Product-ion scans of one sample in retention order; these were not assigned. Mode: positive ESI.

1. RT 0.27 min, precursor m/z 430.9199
158.965=100 90.978=80 226.954=52 229.983=10 214.008=9 365.113=6 169.986=5 191.077=5 160.035=5 297.971=4 281.997=3 159.969=3 267.045=2 227.962=2

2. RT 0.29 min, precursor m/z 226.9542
90.977=100 160.038=24 110.073=10 158.964=4

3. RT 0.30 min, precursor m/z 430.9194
158.966=100 90.978=78 226.954=58 160.036=39 365.109=22 214.010=19 229.983=15 267.048=12 162.052=11 169.989=6 120.003=5 176.012=3 159.967=3 361.187=3 219.080=3 191.078=3 227.957=3 205.060=2 221.025=2 203.057=2 147.004=2 242.927=2

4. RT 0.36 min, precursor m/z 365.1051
365.105=100 214.006=16 203.050=13 162.050=10 158.963=9 160.036=7 90.977=6 229.980=5 84.082=5 194.024=5 110.069=4 318.149=4

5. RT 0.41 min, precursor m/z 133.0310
119.035=100 92.024=17 109.051=10 91.021=6 105.039=5

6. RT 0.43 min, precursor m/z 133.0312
119.035=100 92.025=12 109.049=6 105.038=4 84.081=4 67.030=3

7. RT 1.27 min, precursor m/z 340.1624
110.071=100 156.077=38 157.062=28 227.113=25 181.108=16 209.105=16 86.097=10 166.058=9 234.124=8 251.150=8 136.084=8 166.084=7 201.121=7 178.137=7 111.072=7 129.101=6 102.054=5 120.082=5 233.137=5 88.040=5 115.051=5

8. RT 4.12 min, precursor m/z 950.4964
950.497=100 594.288=50 481.205=15 357.212=13 595.292=12 237.133=10 566.295=9 209.137=7 366.177=6 482.208=6 110.071=6 819.398=6 948.455=4 820.404=3 470.299=3 226.119=3 567.299=2 596.296=2 229.121=2 714.359=2 348.166=2 358.219=2

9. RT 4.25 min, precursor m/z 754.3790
318.165=100 290.150=59 219.112=41 199.108=24 120.081=18 191.117=14 221.112=14 465.233=14 754.378=14 319.169=13 409.223=11 171.111=10 291.154=9 245.129=8 300.154=8 437.219=7 220.116=7 282.144=6 159.093=6 466.238=4 86.096=4 392.198=4

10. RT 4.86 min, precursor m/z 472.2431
180.101=100 347.161=27 303.170=17 181.104=13 168.064=9 124.075=6 122.070=6 348.166=6 304.175=4 86.096=3 229.153=2 159.117=2 344.172=2

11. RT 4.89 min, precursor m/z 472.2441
180.101=100 347.161=24 303.171=18 181.104=13 168.065=9 229.154=8 124.075=6 157.102=5 86.095=5 110.069=4 138.092=4 180.076=4 122.071=4 348.163=4 215.118=4 345.182=3 201.126=3 199.144=3 469.303=3 166.086=3 147.118=3 121.103=3

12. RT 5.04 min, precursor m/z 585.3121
157.060=100 439.151=38 457.161=34 227.138=23 527.236=23 249.040=17 319.117=17 369.070=15 194.046=13 509.231=12 387.081=9 158.065=9 180.101=9 414.153=7 120.081=7 528.242=7 264.966=6 231.029=6 458.162=6 440.147=6 337.129=5 377.185=5

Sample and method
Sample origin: Rattus norvegicus
Acquired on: impact
Sample: material: cecal content; method: C18 reversed-phase UHPLC, positive mode, Bruker maXis Impact
Keywords: GNPS, Metabolomics
Accession: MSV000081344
